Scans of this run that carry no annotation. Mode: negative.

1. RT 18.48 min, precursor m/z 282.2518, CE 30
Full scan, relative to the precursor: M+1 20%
|m/z|I|
|---:|---:|
|59.0139|10|
|141.1547|7|
|222.7843|8|
|282.2522|100|

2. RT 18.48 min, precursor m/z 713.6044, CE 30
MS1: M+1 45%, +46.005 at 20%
|m/z|I|
|---:|---:|
|92.8595|6|
|93.9605|6|
|121.1648|6|
|262.9503|6|
|298.0559|6|
|434.0025|6|
|652.6287|16|
|653.6279|100|
|681.6395|6|

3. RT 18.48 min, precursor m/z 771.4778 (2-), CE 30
|m/z|I|
|---:|---:|
|152.9956|12|
|259.2422|2|
|303.2328|100|
|304.2358|16|
|439.2255|13|
|440.2276|2|
|1239.7216|1|

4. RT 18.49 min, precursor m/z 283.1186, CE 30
|m/z|I|
|---:|---:|
|201.0251|100|

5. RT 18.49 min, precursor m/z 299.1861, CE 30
|m/z|I|
|---:|---:|
|59.0138|82|
|75.8794|22|
|87.0088|44|
|217.0045|100|

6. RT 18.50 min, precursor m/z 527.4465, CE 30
|m/z|I|
|---:|---:|
|58.9347|8|
|59.0137|16|
|61.9882|15|
|69.0164|9|
|121.0298|12|
|527.4492|100|

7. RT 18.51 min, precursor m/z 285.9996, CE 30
|m/z|I|
|---:|---:|
|59.0137|100|
|103.0803|17|
|163.1084|17|

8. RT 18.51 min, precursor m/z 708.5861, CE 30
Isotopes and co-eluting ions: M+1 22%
|m/z|I|
|---:|---:|
|85.5815|54|
|370.0204|58|
|618.5847|72|
|648.6213|100|

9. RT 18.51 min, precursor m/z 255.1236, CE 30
|m/z|I|
|---:|---:|
|87.0089|62|
|255.1230|100|

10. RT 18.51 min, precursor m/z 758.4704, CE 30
|m/z|I|
|---:|---:|
|152.9960|18|
|181.8956|5|
|275.2014|15|
|277.2172|25|
|279.2334|9|
|283.2638|27|
|284.2668|40|
|285.2723|17|
|301.2194|7|
|303.2330|100|
|304.2373|17|
|305.2510|17|
|439.2266|10|
|547.2220|6|
|677.8146|6|

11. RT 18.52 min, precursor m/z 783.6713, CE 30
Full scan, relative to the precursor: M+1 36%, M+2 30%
|m/z|I|
|---:|---:|
|140.7066|80|
|535.3349|100|

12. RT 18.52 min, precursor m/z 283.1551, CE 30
|m/z|I|
|---:|---:|
|201.0252|100|

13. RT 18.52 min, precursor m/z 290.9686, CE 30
|m/z|I|
|---:|---:|
|51.8438|5|
|55.4625|5|
|59.0140|18|
|61.1849|5|
|61.9882|100|
|73.6245|5|
|83.6559|5|
|117.5658|5|
|134.4245|6|
|151.3541|5|
|270.2921|5|
|281.6323|5|

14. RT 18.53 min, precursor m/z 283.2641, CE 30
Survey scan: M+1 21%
|m/z|I|
|---:|---:|
|201.0256|1|
|283.2641|100|

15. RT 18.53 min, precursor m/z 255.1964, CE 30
|m/z|I|
|---:|---:|
|173.0459|11|
|255.1980|100|

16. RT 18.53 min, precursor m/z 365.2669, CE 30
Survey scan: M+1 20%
|m/z|I|
|---:|---:|
|59.0138|15|
|73.8151|12|
|88.7942|14|
|97.3700|14|
|139.2580|15|
|162.3906|11|
|283.2643|100|
|365.2645|15|

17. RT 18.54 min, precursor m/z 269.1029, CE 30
|m/z|I|
|---:|---:|
|60.0559|100|
|120.1005|98|
|143.0720|88|
|181.8043|83|

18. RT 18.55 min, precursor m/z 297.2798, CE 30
|m/z|I|
|---:|---:|
|121.0298|32|
|297.2810|100|

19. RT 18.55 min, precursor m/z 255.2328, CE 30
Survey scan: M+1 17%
|m/z|I|
|---:|---:|
|87.0085|1|
|173.0453|1|
|255.2326|100|

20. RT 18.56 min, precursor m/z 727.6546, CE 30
|m/z|I|
|---:|---:|
|253.2190|6|
|279.2341|2|
|281.2488|2|
|316.7584|1|
|381.3800|2|
|382.3756|3|
|423.3979|2|
|424.4149|7|
|425.4184|9|
|436.4177|4|
|437.4211|4|
|619.6193|4|
|649.6284|3|
|665.6283|9|
|666.6334|20|
|667.4897|3|
|667.6376|100|
|667.7886|2|
|668.6398|3|

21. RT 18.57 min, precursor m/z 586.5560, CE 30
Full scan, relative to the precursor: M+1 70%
|m/z|I|
|---:|---:|
|61.9882|17|
|95.0659|10|
|264.2331|25|
|407.3556|11|
|586.5585|100|

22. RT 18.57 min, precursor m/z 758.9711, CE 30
|m/z|I|
|---:|---:|
|121.0297|35|
|152.9957|29|
|217.1349|13|
|260.1620|13|
|277.2178|31|
|284.2689|21|
|303.2331|100|
|304.2380|23|
|305.2508|23|
|412.6565|13|

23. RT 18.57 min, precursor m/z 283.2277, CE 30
|m/z|I|
|---:|---:|
|283.1969|1|
|283.2641|100|

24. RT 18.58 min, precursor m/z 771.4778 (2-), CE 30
|m/z|I|
|---:|---:|
|152.9956|12|
|161.2813|1|
|259.2440|2|
|303.1678|2|
|303.1958|1|
|303.2328|100|
|304.2359|17|
|439.2253|14|
|440.2295|3|
|582.9843|1|
|828.2632|1|
|961.5904|1|
|1280.6500|1|
|1411.2115|1|

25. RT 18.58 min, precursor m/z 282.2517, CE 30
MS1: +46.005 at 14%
|m/z|I|
|---:|---:|
|55.7476|7|
|64.4710|6|
|90.5438|8|
|91.6845|7|
|116.2296|8|
|157.3439|8|
|215.3049|9|
|272.1104|7|
|282.2522|100|

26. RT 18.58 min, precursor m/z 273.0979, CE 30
|m/z|I|
|---:|---:|
|59.0138|100|
|87.0090|73|
|97.0661|35|
|210.9353|26|
|213.0772|64|
|273.0999|62|

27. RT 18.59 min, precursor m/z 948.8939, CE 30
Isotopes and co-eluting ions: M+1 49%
|m/z|I|
|---:|---:|
|103.1404|5|
|168.0431|22|
|216.7620|4|
|238.2440|4|
|254.2494|6|
|269.8774|4|
|283.2625|9|
|351.3647|6|
|422.3944|5|
|456.2076|6|
|664.4941|10|
|664.6257|100|
|665.6281|16|
|875.7167|31|

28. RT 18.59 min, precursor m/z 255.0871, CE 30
|m/z|I|
|---:|---:|
|113.0598|100|

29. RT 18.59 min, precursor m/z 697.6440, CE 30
|m/z|I|
|---:|---:|
|207.1188|3|
|234.7717|3|
|241.2200|3|
|281.2483|3|
|366.3810|5|
|410.3967|5|
|411.3912|10|
|412.3902|9|
|454.4237|6|
|455.4288|8|
|467.4306|7|
|605.6024|4|
|636.6227|5|
|637.6237|21|
|697.6542|100|

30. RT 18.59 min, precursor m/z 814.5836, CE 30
|m/z|I|
|---:|---:|
|140.0118|6|
|148.9524|24|
|176.9280|2|
|196.0369|3|
|267.2331|5|
|281.2088|5|
|281.2484|100|
|282.2520|5|
|283.7018|2|
|295.2641|29|
|309.2800|22|
|325.3125|7|
|339.3280|7|
|353.3421|33|
|367.3567|3|
|550.3903|4|

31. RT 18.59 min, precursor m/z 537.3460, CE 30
|m/z|I|
|---:|---:|
|59.0137|100|
|61.9885|50|
|258.9030|46|
|408.8192|42|
|477.3269|46|

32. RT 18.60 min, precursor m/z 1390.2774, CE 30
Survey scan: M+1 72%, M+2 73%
|m/z|I|
|---:|---:|
|247.6460|30|
|282.4630|31|
|286.4659|28|
|477.1537|37|
|664.6315|100|

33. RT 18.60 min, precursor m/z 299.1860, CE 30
|m/z|I|
|---:|---:|
|59.0139|71|
|71.0144|17|
|87.0089|19|
|217.0027|100|

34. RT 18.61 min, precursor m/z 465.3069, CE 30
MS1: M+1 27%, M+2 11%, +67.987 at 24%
|m/z|I|
|---:|---:|
|59.0138|100|
|121.0301|8|
|405.2860|37|

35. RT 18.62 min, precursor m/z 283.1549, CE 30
|m/z|I|
|---:|---:|
|59.0139|100|

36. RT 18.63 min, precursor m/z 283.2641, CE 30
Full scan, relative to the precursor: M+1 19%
|m/z|I|
|---:|---:|
|201.0260|1|
|283.2640|100|

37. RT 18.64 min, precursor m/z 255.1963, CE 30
|m/z|I|
|---:|---:|
|173.0452|8|
|255.1978|100|

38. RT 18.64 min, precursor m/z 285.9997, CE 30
|m/z|I|
|---:|---:|
|59.0138|100|
|97.1250|14|
|144.9123|15|
|200.8149|17|

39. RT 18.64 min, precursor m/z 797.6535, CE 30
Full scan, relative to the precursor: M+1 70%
|m/z|I|
|---:|---:|
|95.9307|72|
|248.8518|86|
|638.8976|100|

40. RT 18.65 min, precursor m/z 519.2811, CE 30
|m/z|I|
|---:|---:|
|59.0139|100|
|88.0697|51|
|112.9855|71|
|309.1993|54|

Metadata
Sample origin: Caenorhabditis elegans
MS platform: Thermo Orbitrap ID-X Tribrid
Sample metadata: medium: NGM plates with OP50, 51 mM NaCl; material: whole worms (day 1 adults); method: negative mode lipidomics, C18; genotype: wild type; time: day 1 adult; chromatography: Reversed phase; Thermo Accucore Vanquish C18+ UHPLC (100 x 2.1mm, 1.5um)
Study: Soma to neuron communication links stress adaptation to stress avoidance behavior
